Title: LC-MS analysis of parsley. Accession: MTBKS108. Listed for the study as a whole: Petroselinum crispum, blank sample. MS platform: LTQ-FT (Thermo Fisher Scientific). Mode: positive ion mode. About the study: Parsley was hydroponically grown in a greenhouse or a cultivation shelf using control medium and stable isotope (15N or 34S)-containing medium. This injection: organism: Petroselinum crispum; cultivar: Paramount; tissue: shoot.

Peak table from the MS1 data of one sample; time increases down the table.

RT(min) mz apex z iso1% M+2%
44.43 622.383 8.3e4 1 26 -
44.43 615.281 7.6e4 1 20 -
44.43 581.635 3.4e4 - - -
44.43 637.141 3.4e4 1 26 -
44.43 526.243 2.8e4 - - -
44.43 559.315 2.7e4 1 22 -
44.46 207.102 5.3e4 - - -
44.46 748.268 4.9e4 1 31 -
44.46 423.129 4.8e4 1 25 11
44.46 666.391 4.8e4 1 23 -
44.46 696.439 4.1e4 1 40 -
44.46 667.151 3.8e4 1 30 -
44.46 650.062 3.1e4 - - -
44.46 348.202 2.9e4 - - -
44.46 613.948 2.5e4 - - -
44.50 757.198 5.2e4 1 38 -
44.50 790.350 5.0e4 1 43 -
44.50 526.236 3.2e4 - - -
44.50 581.644 2.7e4 - - -
44.50 690.679 2.5e4 - - -
44.50 432.223 2.4e4 1 35 -
44.50 526.250 2.4e4 - - -
44.56 699.266 5.2e4 1 42 11
44.56 207.101 2.4e4 - - -
44.62 416.268 6.9e4 - - -
44.62 711.288 5.2e4 1 31 -
44.62 1065.274 3.2e4 1 50 -
44.62 574.250 2.9e4 - - -
44.62 550.326 2.3e4 1 26 -
44.65 727.209 9.3e4 1 32 -
44.65 371.209 3.4e4 - - -
44.68 353.199 8.1e4 - - -
44.68 488.307 7.7e4 1 28 19
44.68 581.602 3.9e4 - - -
44.68 613.914 3.0e4 - - -
44.68 690.651 2.7e4 - - -
44.68 736.694 2.6e4 - - -
44.68 480.457 2.5e4 - - -
44.68 552.524 2.5e4 - - -
44.68 465.231 2.3e4 - - -
44.72 481.205 9.1e4 1 18 -
44.72 697.162 7.0e4 1 34 11
44.72 611.234 4.3e4 1 27 -
44.75 497.114 6.0e4 1 19 -
44.75 465.103 2.4e4 - - -
44.78 478.156 1.1e5 1 18 -
44.78 677.193 7.2e4 1 36 -
44.78 401.181 5.2e4 1 22 -
44.78 581.612 4.5e4 - - -
44.78 526.224 4.1e4 - - -
44.78 650.038 3.8e4 - - -
44.78 659.183 3.6e4 1 26 -
44.78 613.924 3.4e4 - - -
44.78 480.465 3.0e4 - - -
44.78 690.662 3.0e4 - - -
44.78 552.532 2.8e4 - - -
44.78 736.706 2.5e4 - - -
44.81 511.252 9.2e4 1 25 -
44.81 633.240 6.2e4 1 27 -
44.81 740.203 3.7e4 1 33 -
44.81 804.236 2.4e4 1 35 -
44.84 490.312 8.3e4 - - -
44.84 518.354 6.7e4 1 25 -
44.84 526.217 3.8e4 - - -
44.88 682.161 1.1e5 1 35 6
44.88 680.165 7.5e4 1 38 -
44.88 650.028 3.6e4 - - -
44.88 685.198 3.2e4 1 29 -
44.91 465.234 8.1e4 1 25 -
44.91 622.199 5.3e4 1 31 -
44.91 482.260 3.6e4 - - -
44.91 685.402 3.0e4 1 40 -
44.95 389.181 6.3e4 1 24 -
44.95 650.052 2.6e4 - - -
44.95 526.233 2.5e4 - - -
44.95 406.207 2.4e4 - - -
44.98 482.224 6.4e4 1 22 -
44.98 1026.551 5.7e4 1 57 -
44.98 550.323 4.6e4 1 28 -
44.98 581.615 3.9e4 - - -
45.01 537.328 2.8e4 - - -
45.01 581.626 2.7e4 - - -
45.01 505.276 2.5e4 - - -
45.04 608.292 2.5e4 - - -
45.07 476.213 1.0e5 1 23 -
45.07 585.331 9.6e4 1 28 -
45.07 573.294 4.9e4 1 21 -
45.07 659.308 3.6e4 1 21 -
45.07 634.235 3.3e4 - - -
45.07 475.218 2.8e4 - - -
45.11 434.202 6.0e4 1 20 -
45.11 629.261 3.7e4 1 29 -
45.11 636.363 3.6e4 1 26 -
45.11 666.410 3.1e4 1 34 -
45.14 648.214 3.8e4 1 26 -
45.14 752.262 3.4e4 1 26 -
45.14 511.145 2.8e4 1 37 -
45.21 637.141 7.5e4 1 30 -
45.21 506.224 7.3e4 1 23 -
45.21 697.365 2.6e4 - - -
45.21 552.517 2.3e4 - - -
45.24 783.245 1.0e5 1 40 9
45.24 781.250 6.3e4 1 34 -
45.28 699.381 5.6e4 1 36 -
45.28 701.396 4.4e4 1 32 -
45.28 650.030 2.9e4 - - -
45.31 348.202 6.5e4 1 17 -
45.31 611.161 3.0e4 1 26 -
45.31 695.293 2.9e4 - - -
45.34 520.203 1.1e5 1 23 -
45.34 569.187 3.8e4 1 30 -
45.34 430.265 3.0e4 - - -
45.38 427.160 6.4e4 1 19 -
45.38 444.187 4.8e4 1 18 -
45.38 581.617 3.4e4 - - -
45.38 613.929 2.8e4 - - -
45.38 594.352 2.3e4 1 26 -
45.38 552.540 2.3e4 - - -
45.41 814.213 1.1e5 - - -
45.44 505.337 3.6e4 - - -
45.44 484.312 2.5e4 - - -
45.47 882.361 3.4e4 1 41 -
45.47 452.119 3.3e4 - - -
45.47 899.211 2.7e4 1 35 -
45.50 433.266 1.1e5 - - -
45.50 415.160 9.9e4 1 19 -
45.50 865.335 8.5e4 1 50 -
45.50 249.060 5.5e4 - - -
45.50 650.018 4.2e4 - - -
45.50 473.202 3.4e4 1 24 -
45.50 690.641 3.2e4 - - -
45.50 797.251 2.6e4 - - -
45.50 636.214 2.4e4 - - -
45.50 451.064 2.3e4 - - -
45.53 862.299 1.0e5 1 36 15
45.53 434.259 3.4e4 - - -
45.53 1257.375 2.5e4 - - -
45.56 581.585 8.4e4 - - -
45.56 308.106 8.2e4 - - -
45.56 526.198 7.9e4 - - -
45.56 650.005 7.3e4 - - -
45.56 903.315 6.6e4 1 48 16
45.56 613.894 6.5e4 - - -
45.56 289.092 6.1e4 - - -
45.56 690.628 5.9e4 - - -
45.56 458.166 5.5e4 - - -
45.56 552.507 5.3e4 - - -
45.56 377.087 4.3e4 1 26 -
45.56 724.231 4.1e4 1 43 -
45.56 815.216 3.5e4 - - -
45.56 515.125 2.9e4 - - -
45.56 488.154 2.5e4 - - -
45.59 581.576 8.4e4 - - -
45.59 526.191 8.0e4 - - -
45.59 480.435 5.6e4 - - -
45.59 552.497 5.4e4 - - -
45.59 290.087 5.4e4 - - -
45.59 739.268 5.3e4 1 42 -
45.59 442.002 4.2e4 - - -
45.59 453.192 3.6e4 - - -
45.59 381.037 3.2e4 - - -
45.59 409.261 3.1e4 - - -
45.59 413.101 3.0e4 - - -
45.59 803.210 2.8e4 - - -
45.59 334.852 2.8e4 - - -
45.59 697.138 2.6e4 1 27 -
45.59 461.093 2.6e4 - - -
45.59 437.218 2.6e4 - - -
45.62 651.157 1.2e5 1 31 -
45.62 249.061 9.5e4 - - -
45.62 479.104 6.7e4 - - -
45.62 480.442 5.5e4 - - -
45.62 1104.982 3.8e4 - - -
45.62 442.008 3.8e4 - - -
45.62 409.267 3.4e4 - - -
45.62 538.141 3.3e4 - - -
45.62 381.043 3.3e4 - - -
45.62 565.119 3.2e4 - - -
45.62 356.461 3.0e4 - - -
45.62 502.281 2.8e4 - - -
45.62 613.881 2.7e4 - - -
45.62 391.285 2.6e4 - - -
45.65 289.092 1.1e5 1 12 -
45.65 487.275 9.9e4 1 22 -
45.65 581.595 8.1e4 - - -
45.65 415.236 7.8e4 1 22 -
45.65 526.207 7.3e4 - - -
45.65 518.325 7.1e4 - - -
45.65 534.337 6.7e4 1 26 -
45.65 552.517 5.3e4 - - -
45.65 480.453 5.2e4 - - -
45.65 430.127 4.2e4 - - -
45.65 1295.357 3.7e4 1 80 -
45.65 537.145 3.7e4 - - -
45.65 442.014 3.6e4 - - -
45.65 381.048 3.1e4 - - -
45.65 409.272 3.0e4 - - -
45.65 1312.382 2.9e4 1 68 -
45.65 433.260 2.9e4 - - -
45.65 356.465 2.7e4 - - -
